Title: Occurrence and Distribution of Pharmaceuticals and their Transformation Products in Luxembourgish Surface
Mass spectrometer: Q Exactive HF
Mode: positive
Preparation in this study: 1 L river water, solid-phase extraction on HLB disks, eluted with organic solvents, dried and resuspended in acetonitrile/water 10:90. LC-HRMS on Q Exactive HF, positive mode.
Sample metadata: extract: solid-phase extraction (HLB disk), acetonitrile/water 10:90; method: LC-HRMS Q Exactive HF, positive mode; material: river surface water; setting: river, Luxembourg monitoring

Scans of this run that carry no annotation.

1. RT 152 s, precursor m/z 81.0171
mz_array: [63.0066, 64.0145, 64.9859, 65.9937, 81.0171]
intensity_array: [201, 46, 20, 572, 1000]

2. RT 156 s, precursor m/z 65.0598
mz_array: [57.8502, 62.7599]
intensity_array: [1000, 981]

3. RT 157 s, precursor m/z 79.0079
mz_array: [61.0109, 62.0187, 62.9901, 63.9979]
intensity_array: [341, 88, 37, 1000]

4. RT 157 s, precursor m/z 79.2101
mz_array: [61.0108, 62.0187, 62.9901, 63.9979]
intensity_array: [335, 80, 34, 1000]

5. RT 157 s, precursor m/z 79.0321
mz_array: [61.0108, 62.0187, 62.9901, 63.9979]
intensity_array: [341, 80, 36, 1000]

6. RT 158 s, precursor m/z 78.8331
mz_array: [61.0108, 62.0187, 62.9901, 63.9979]
intensity_array: [338, 84, 31, 1000]

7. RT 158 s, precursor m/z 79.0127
mz_array: [61.0108, 62.0187, 62.9901, 63.9979]
intensity_array: [343, 84, 36, 1000]

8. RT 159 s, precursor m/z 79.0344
mz_array: [61.0108, 62.0187, 62.9901, 63.9979]
intensity_array: [340, 82, 38, 1000]

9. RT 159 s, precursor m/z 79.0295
mz_array: [61.0108, 62.0187, 62.9901, 63.9979]
intensity_array: [338, 85, 36, 1000]

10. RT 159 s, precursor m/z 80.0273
mz_array: [53.0388, 62.0103, 62.0142, 63.0181, 63.0220, 63.9979, 64.9974, 65.0012, 80.0247]
intensity_array: [19, 80, 217, 19, 53, 351, 233, 298, 1000]

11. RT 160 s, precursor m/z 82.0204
mz_array: [62.0142, 64.0100, 64.9859, 65.0178, 65.9937, 66.9971, 80.0577, 82.0205]
intensity_array: [9, 192, 10, 41, 308, 271, 19, 1000]

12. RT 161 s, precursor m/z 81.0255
mz_array: [63.0066, 64.0145, 64.9859, 65.9937]
intensity_array: [361, 89, 34, 1000]

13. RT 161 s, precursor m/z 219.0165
mz_array: [88.0759, 114.0916, 130.9821, 141.0007, 144.9977, 159.0134, 168.8772, 173.0290, 186.8879, 219.0168]
intensity_array: [92, 49, 88, 40, 292, 1000, 41, 35, 118, 113]

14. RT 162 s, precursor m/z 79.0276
mz_array: [61.0109, 62.0187, 62.9901, 63.9979]
intensity_array: [343, 82, 36, 1000]

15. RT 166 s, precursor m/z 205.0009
mz_array: [61.0109, 116.9664, 130.9821, 144.9978, 159.0133, 162.9543, 176.9699, 186.8880, 190.9855, 205.0013]
intensity_array: [139, 61, 359, 623, 47, 50, 125, 102, 1000, 183]

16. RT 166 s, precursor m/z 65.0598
mz_array: [61.1763, 61.6971, 62.8853]
intensity_array: [939, 1000, 881]

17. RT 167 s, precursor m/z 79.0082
mz_array: [61.0108, 62.0187, 62.9901, 63.9979]
intensity_array: [342, 84, 37, 1000]

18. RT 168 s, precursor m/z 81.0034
mz_array: [63.0066, 64.0145, 64.9859, 65.9937]
intensity_array: [357, 83, 33, 1000]

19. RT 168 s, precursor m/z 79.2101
mz_array: [61.0109, 62.0187, 62.9901, 63.9979]
intensity_array: [330, 84, 35, 1000]

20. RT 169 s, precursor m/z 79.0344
mz_array: [61.0109, 62.0187, 62.9901, 63.9979]
intensity_array: [332, 81, 33, 1000]

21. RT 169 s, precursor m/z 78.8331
mz_array: [61.0109, 62.0187, 62.9901, 63.9979]
intensity_array: [334, 86, 35, 1000]

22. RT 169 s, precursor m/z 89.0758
mz_array: [61.0811, 72.0445, 89.0759]
intensity_array: [379, 770, 1000]

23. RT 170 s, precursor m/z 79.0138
mz_array: [61.0108, 62.0187, 62.9901, 63.9979]
intensity_array: [345, 86, 35, 1000]

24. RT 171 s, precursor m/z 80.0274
mz_array: [53.0388, 62.0103, 62.0142, 63.0181, 63.0220, 63.9979, 64.9974, 65.0012, 80.0247]
intensity_array: [18, 85, 221, 18, 50, 348, 238, 302, 1000]

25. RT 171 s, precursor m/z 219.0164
mz_array: [116.9664, 130.9821, 141.0007, 144.9977, 159.0134, 168.8772, 173.0291, 186.8878, 205.0011, 219.0167]
intensity_array: [31, 82, 42, 288, 1000, 25, 34, 83, 29, 122]

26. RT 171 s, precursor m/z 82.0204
mz_array: [55.0545, 62.0143, 64.0100, 64.9859, 65.0178, 65.9937, 66.9971, 80.0577, 82.0205]
intensity_array: [9, 10, 203, 11, 45, 319, 279, 20, 1000]

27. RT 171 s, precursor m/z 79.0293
mz_array: [61.0109, 62.0187, 62.9901, 63.9979]
intensity_array: [340, 83, 33, 1000]

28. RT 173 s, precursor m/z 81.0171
mz_array: [63.0066, 64.0145, 64.9859, 65.9937, 81.0171]
intensity_array: [213, 49, 21, 585, 1000]

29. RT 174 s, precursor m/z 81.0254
mz_array: [63.0066, 64.0145, 64.9859, 65.9937]
intensity_array: [357, 87, 33, 1000]

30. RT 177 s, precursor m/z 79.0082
mz_array: [61.0109, 62.0187, 62.9901, 63.9979]
intensity_array: [337, 86, 35, 1000]

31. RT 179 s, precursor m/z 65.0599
mz_array: [53.4981, 54.1510]
intensity_array: [1000, 947]

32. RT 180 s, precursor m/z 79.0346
mz_array: [61.0108, 62.0187, 62.9901, 63.9979]
intensity_array: [337, 81, 34, 1000]

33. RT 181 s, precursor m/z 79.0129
mz_array: [61.0108, 62.0186, 62.9901, 63.9979]
intensity_array: [342, 82, 35, 1000]

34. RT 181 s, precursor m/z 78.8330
mz_array: [61.0108, 62.0186, 62.9901, 63.9979]
intensity_array: [340, 85, 35, 1000]

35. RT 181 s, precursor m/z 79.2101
mz_array: [61.0108, 62.0187, 62.9901, 63.9979]
intensity_array: [339, 84, 35, 1000]

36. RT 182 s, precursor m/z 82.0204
mz_array: [62.0142, 64.0100, 64.9860, 65.0178, 65.9937, 66.9971, 80.0577, 82.0206]
intensity_array: [7, 197, 13, 48, 334, 270, 24, 1000]

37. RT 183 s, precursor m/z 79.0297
mz_array: [61.0108, 62.0187, 62.9901, 63.9979]
intensity_array: [338, 83, 36, 1000]

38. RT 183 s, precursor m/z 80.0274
mz_array: [53.0388, 62.0103, 62.0142, 63.0181, 63.0220, 63.9979, 64.9974, 65.0012, 80.0247]
intensity_array: [18, 82, 219, 17, 52, 354, 227, 289, 1000]

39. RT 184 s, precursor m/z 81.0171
mz_array: [63.0066, 64.0145, 64.9859, 65.9937, 81.0171]
intensity_array: [218, 49, 22, 604, 1000]

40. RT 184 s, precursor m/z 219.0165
mz_array: [61.0109, 95.0493, 116.9664, 130.9820, 141.0006, 144.9977, 159.0133, 173.0291, 186.8878, 219.0168]
intensity_array: [32, 33, 31, 75, 65, 285, 1000, 29, 41, 105]

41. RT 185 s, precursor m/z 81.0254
mz_array: [63.0066, 64.0144, 64.9859, 65.9936]
intensity_array: [362, 80, 37, 1000]

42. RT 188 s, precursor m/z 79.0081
mz_array: [61.0109, 62.0187, 62.9901, 63.9979]
intensity_array: [346, 81, 36, 1000]

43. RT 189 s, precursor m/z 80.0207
mz_array: [53.0388, 62.0103, 62.0142, 63.0181, 63.0220, 63.9979, 64.9974, 65.0012, 80.0215, 80.0247]
intensity_array: [14, 81, 225, 18, 48, 349, 234, 289, 360, 1000]

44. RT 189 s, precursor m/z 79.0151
mz_array: [61.0109, 62.0187, 62.9901, 63.9979]
intensity_array: [342, 84, 35, 1000]

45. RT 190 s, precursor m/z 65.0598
mz_array: [50.1151, 50.7893, 51.1572, 54.2260, 56.2383, 57.5528, 62.5914, 62.5986]
intensity_array: [952, 1000, 816, 897, 744, 807, 914, 795]

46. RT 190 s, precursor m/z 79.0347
mz_array: [61.0109, 62.0187, 62.9901, 63.9979]
intensity_array: [340, 84, 34, 1000]

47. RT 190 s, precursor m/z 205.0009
mz_array: [61.0109, 116.9664, 130.9821, 144.9977, 159.0134, 162.9541, 176.9699, 190.9855, 205.0012]
intensity_array: [172, 66, 371, 597, 42, 48, 122, 1000, 209]

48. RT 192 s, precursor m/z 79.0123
mz_array: [61.0109, 62.0187, 62.9901, 63.9979]
intensity_array: [343, 85, 37, 1000]

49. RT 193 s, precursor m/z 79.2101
mz_array: [61.0108, 62.0187, 62.9901, 63.9979]
intensity_array: [340, 82, 39, 1000]

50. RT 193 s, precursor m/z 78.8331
mz_array: [61.0108, 62.0187, 62.9901, 63.9979]
intensity_array: [348, 85, 35, 1000]

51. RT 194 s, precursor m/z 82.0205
mz_array: [62.0142, 64.0100, 64.9859, 65.0178, 65.9937, 66.9971, 80.0577, 82.0205]
intensity_array: [9, 206, 9, 45, 319, 264, 21, 1000]

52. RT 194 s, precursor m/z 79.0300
mz_array: [61.0109, 62.0187, 62.9901, 63.9979]
intensity_array: [343, 83, 36, 1000]

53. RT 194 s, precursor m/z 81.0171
mz_array: [63.0066, 64.0145, 64.9859, 65.9937, 81.0171]
intensity_array: [209, 49, 20, 588, 1000]

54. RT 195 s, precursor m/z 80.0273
mz_array: [53.0388, 62.0103, 62.0142, 62.9901, 63.0181, 63.0220, 63.9979, 64.9974, 65.0012, 80.0247]
intensity_array: [13, 77, 219, 12, 19, 50, 340, 234, 295, 1000]

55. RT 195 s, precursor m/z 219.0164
mz_array: [61.0109, 116.9663, 130.9820, 141.0006, 144.9977, 159.0134, 173.0290, 176.9697, 205.0011, 219.0168]
intensity_array: [29, 33, 82, 35, 285, 1000, 29, 23, 26, 115]

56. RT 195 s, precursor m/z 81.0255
mz_array: [63.0066, 64.0145, 64.9859, 65.9937]
intensity_array: [362, 86, 34, 1000]

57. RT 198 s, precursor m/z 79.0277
mz_array: [61.0109, 62.0187, 62.9901, 63.9979]
intensity_array: [341, 83, 35, 1000]

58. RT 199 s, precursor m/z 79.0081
mz_array: [61.0108, 62.0187, 62.9901, 63.9979]
intensity_array: [335, 82, 38, 1000]

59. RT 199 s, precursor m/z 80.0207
mz_array: [53.0389, 62.0103, 62.0142, 62.9901, 63.0181, 63.0220, 63.9979, 64.9974, 65.0012, 80.0216]
intensity_array: [41, 214, 584, 30, 53, 136, 931, 617, 778, 1000]

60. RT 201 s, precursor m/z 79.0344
mz_array: [61.0108, 62.0186, 62.9901, 63.9979]
intensity_array: [341, 82, 36, 1000]

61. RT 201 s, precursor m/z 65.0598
mz_array: [50.8574, 51.5470, 59.4341]
intensity_array: [1000, 979, 999]

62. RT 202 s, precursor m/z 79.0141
mz_array: [61.0108, 62.0186, 62.9901, 63.9979]
intensity_array: [336, 87, 35, 1000]

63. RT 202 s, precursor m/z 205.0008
mz_array: [61.0109, 116.9664, 130.9820, 144.9977, 159.0133, 162.9541, 176.9698, 190.9854, 205.0011]
intensity_array: [149, 63, 368, 581, 46, 55, 122, 1000, 194]

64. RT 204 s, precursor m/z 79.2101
mz_array: [61.0108, 62.0187, 62.9901, 63.9979]
intensity_array: [340, 83, 38, 1000]

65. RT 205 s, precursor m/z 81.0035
mz_array: [63.0066, 64.0145, 64.9859, 65.9937]
intensity_array: [360, 91, 35, 1000]

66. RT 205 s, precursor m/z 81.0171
mz_array: [63.0066, 64.0145, 64.9859, 65.9937, 81.0171]
intensity_array: [214, 52, 21, 580, 1000]

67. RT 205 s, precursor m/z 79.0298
mz_array: [61.0108, 62.0187, 62.9901, 63.9979]
intensity_array: [341, 84, 35, 1000]

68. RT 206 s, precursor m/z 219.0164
mz_array: [61.0109, 116.9664, 130.9820, 141.0009, 144.9977, 159.0134, 173.0291, 176.9698, 205.0012, 219.0168]
intensity_array: [24, 28, 74, 23, 271, 1000, 32, 28, 29, 112]

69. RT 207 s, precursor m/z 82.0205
mz_array: [62.0142, 64.0100, 64.9859, 65.0178, 65.9937, 66.9971, 80.0577, 82.0206]
intensity_array: [8, 213, 13, 42, 312, 248, 15, 1000]

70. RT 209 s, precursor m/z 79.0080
mz_array: [61.0109, 62.0187, 62.9901, 63.9979]
intensity_array: [339, 82, 37, 1000]

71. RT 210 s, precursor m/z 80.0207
mz_array: [53.0389, 62.0103, 62.0142, 63.0181, 63.0220, 63.9979, 64.9974, 65.0012, 80.0216, 80.0247]
intensity_array: [13, 80, 217, 19, 51, 357, 219, 289, 364, 1000]

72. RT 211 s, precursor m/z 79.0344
mz_array: [61.0108, 62.0186, 62.9901, 63.9979]
intensity_array: [339, 84, 35, 1000]

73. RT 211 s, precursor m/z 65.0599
mz_array: [50.1003, 52.4713, 55.3248, 56.4308]
intensity_array: [954, 945, 1000, 928]

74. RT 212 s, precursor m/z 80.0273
mz_array: [53.0388, 62.0103, 62.0142, 62.9901, 63.0181, 63.0220, 63.9979, 64.9974, 65.0012, 80.0246]
intensity_array: [14, 81, 211, 12, 20, 46, 353, 232, 290, 1000]

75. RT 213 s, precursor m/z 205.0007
mz_array: [61.0109, 116.9663, 130.9820, 144.9976, 159.0133, 162.9541, 176.9697, 190.9853, 205.0010]
intensity_array: [145, 69, 380, 602, 40, 40, 116, 1000, 195]

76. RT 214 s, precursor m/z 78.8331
mz_array: [61.0108, 62.0186, 62.9901, 63.9979]
intensity_array: [338, 82, 36, 1000]

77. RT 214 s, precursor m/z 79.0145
mz_array: [61.0108, 62.0186, 62.9901, 63.9979]
intensity_array: [346, 81, 34, 1000]

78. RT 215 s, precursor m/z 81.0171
mz_array: [63.0066, 64.0145, 64.9859, 65.9937, 81.0171]
intensity_array: [218, 50, 22, 597, 1000]

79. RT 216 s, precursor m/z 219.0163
mz_array: [61.0109, 116.9663, 130.9820, 141.0008, 144.9977, 159.0133, 173.0290, 176.9697, 205.0011, 219.0167]
intensity_array: [21, 33, 73, 24, 261, 1000, 35, 24, 25, 107]

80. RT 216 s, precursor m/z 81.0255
mz_array: [63.0066, 64.0144, 64.9859, 65.9937]
intensity_array: [369, 86, 38, 1000]

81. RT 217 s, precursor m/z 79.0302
mz_array: [61.0108, 62.0186, 62.9901, 63.9979]
intensity_array: [350, 85, 37, 1000]

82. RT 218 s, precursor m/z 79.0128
mz_array: [61.0108, 62.0186, 62.9901, 63.9979]
intensity_array: [335, 82, 37, 1000]

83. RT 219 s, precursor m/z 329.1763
mz_array: [89.0761, 98.9844, 107.0866, 135.0814, 149.0975, 153.0920, 177.0921, 223.1281, 224.1341, 269.1561]
intensity_array: [127, 265, 442, 1000, 136, 515, 128, 143, 132, 75]

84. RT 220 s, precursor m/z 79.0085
mz_array: [61.0109, 62.0187, 62.9901, 63.9979]
intensity_array: [334, 87, 36, 1000]

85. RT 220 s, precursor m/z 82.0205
mz_array: [62.0142, 64.0100, 64.9859, 65.0178, 65.9937, 66.9971, 80.0577, 82.0205]
intensity_array: [8, 205, 13, 46, 311, 247, 23, 1000]

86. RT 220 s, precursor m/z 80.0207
mz_array: [53.0389, 62.0103, 62.0142, 63.0181, 63.0220, 63.9979, 64.9974, 65.0012, 80.0216, 80.0247]
intensity_array: [15, 77, 215, 19, 49, 345, 237, 294, 371, 1000]

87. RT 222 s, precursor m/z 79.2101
mz_array: [61.0109, 62.0187, 62.9901, 63.9979]
intensity_array: [332, 81, 34, 1000]

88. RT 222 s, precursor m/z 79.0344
mz_array: [61.0109, 62.0187, 62.9901, 63.9979]
intensity_array: [344, 84, 34, 1000]

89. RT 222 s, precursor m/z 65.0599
mz_array: [53.3896, 58.9030, 62.9381]
intensity_array: [1000, 852, 911]

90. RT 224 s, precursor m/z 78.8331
mz_array: [61.0109, 62.0187, 62.9901, 63.9979]
intensity_array: [340, 84, 35, 1000]

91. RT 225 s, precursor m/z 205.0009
mz_array: [61.0109, 116.9664, 130.9821, 144.9977, 159.0134, 162.9541, 176.9698, 190.9854, 205.0011]
intensity_array: [157, 74, 394, 612, 44, 46, 131, 1000, 199]

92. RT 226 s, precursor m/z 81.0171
mz_array: [63.0067, 64.0145, 64.9859, 65.9937, 81.0172]
intensity_array: [208, 48, 21, 590, 1000]

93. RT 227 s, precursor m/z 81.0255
mz_array: [63.0066, 64.0145, 64.9859, 65.9937]
intensity_array: [362, 90, 34, 1000]

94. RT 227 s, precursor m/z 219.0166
mz_array: [61.0109, 116.9664, 130.9821, 141.0008, 144.9977, 159.0134, 173.0291, 176.9699, 205.0012, 219.0168]
intensity_array: [29, 34, 79, 25, 279, 1000, 32, 28, 24, 116]

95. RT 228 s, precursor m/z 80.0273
mz_array: [53.0389, 62.0103, 62.0142, 62.9901, 63.0181, 63.0220, 63.9979, 64.9974, 65.0012, 80.0248]
intensity_array: [17, 83, 224, 12, 18, 54, 343, 234, 284, 1000]

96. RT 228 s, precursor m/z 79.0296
mz_array: [61.0109, 62.0187, 62.9901, 63.9979]
intensity_array: [338, 86, 35, 1000]

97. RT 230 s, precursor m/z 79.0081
mz_array: [61.0109, 62.0187, 62.9901, 63.9979]
intensity_array: [343, 83, 37, 1000]

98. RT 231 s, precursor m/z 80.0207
mz_array: [53.0388, 62.0103, 62.0142, 62.9901, 63.0181, 63.0220, 63.9979, 64.9974, 65.0012, 80.0217]
intensity_array: [38, 227, 602, 31, 50, 137, 944, 626, 770, 1000]

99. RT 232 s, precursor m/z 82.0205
mz_array: [64.0100, 64.9859, 65.0179, 65.9938, 66.9971, 80.0577, 82.0206]
intensity_array: [188, 11, 47, 309, 239, 18, 1000]

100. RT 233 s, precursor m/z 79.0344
mz_array: [61.0109, 62.0187, 62.9901, 63.9979]
intensity_array: [337, 85, 35, 1000]

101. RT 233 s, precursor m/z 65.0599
mz_array: [50.9310, 51.9790, 55.6611, 59.0496, 62.0750]
intensity_array: [988, 956, 948, 1000, 880]

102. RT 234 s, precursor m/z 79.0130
mz_array: [61.0109, 62.0187, 62.9901, 63.9979]
intensity_array: [341, 87, 35, 1000]

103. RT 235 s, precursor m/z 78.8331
mz_array: [61.0109, 62.0187, 62.9901, 63.9979]
intensity_array: [343, 85, 37, 1000]

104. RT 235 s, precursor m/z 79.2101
mz_array: [61.0108, 62.0187, 62.9901, 63.9979]
intensity_array: [340, 85, 38, 1000]

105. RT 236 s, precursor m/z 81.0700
mz_array: [63.0066, 64.0145, 64.9859, 65.9937]
intensity_array: [354, 87, 38, 1000]

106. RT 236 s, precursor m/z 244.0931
mz_array: [180.0635, 181.0661, 197.0899, 198.0934]
intensity_array: [204, 1000, 45, 277]

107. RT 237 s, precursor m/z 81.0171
mz_array: [63.0066, 64.0145, 64.9859, 65.9937, 81.0171]
intensity_array: [213, 53, 21, 611, 1000]

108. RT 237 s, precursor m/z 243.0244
mz_array: [180.0632, 197.0899]
intensity_array: [1000, 275]

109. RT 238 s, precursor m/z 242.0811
mz_array: [180.0634, 197.0900, 214.2167]
intensity_array: [1000, 274, 27]

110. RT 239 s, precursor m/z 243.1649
mz_array: [180.0632, 197.0898]
intensity_array: [1000, 267]

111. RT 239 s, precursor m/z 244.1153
mz_array: [180.0635, 181.0663, 197.0899, 198.0935]
intensity_array: [212, 1000, 44, 269]

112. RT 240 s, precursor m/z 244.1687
mz_array: [180.0635, 181.0661, 197.0900, 198.0934]
intensity_array: [205, 1000, 42, 263]

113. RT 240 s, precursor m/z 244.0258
mz_array: [180.0635, 181.0663, 197.0899, 198.0935]
intensity_array: [211, 1000, 43, 266]

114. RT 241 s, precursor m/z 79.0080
mz_array: [61.0109, 62.0187, 62.9901, 63.9979]
intensity_array: [331, 81, 37, 1000]

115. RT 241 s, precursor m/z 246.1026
mz_array: [180.0634, 181.0669, 182.0692, 183.0716, 197.0899, 198.0937, 199.0959, 200.0983, 246.1034]
intensity_array: [212, 1000, 177, 563, 43, 254, 41, 152, 201]

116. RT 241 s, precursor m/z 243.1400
mz_array: [180.0632, 197.0899]
intensity_array: [1000, 281]

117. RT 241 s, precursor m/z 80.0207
mz_array: [53.0389, 62.0104, 62.0142, 62.9901, 63.0181, 63.0220, 63.9979, 64.9975, 65.0012, 80.0217]
intensity_array: [46, 223, 585, 32, 54, 138, 967, 649, 812, 1000]

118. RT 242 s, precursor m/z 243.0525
mz_array: [180.0633, 197.0899]
intensity_array: [1000, 272]
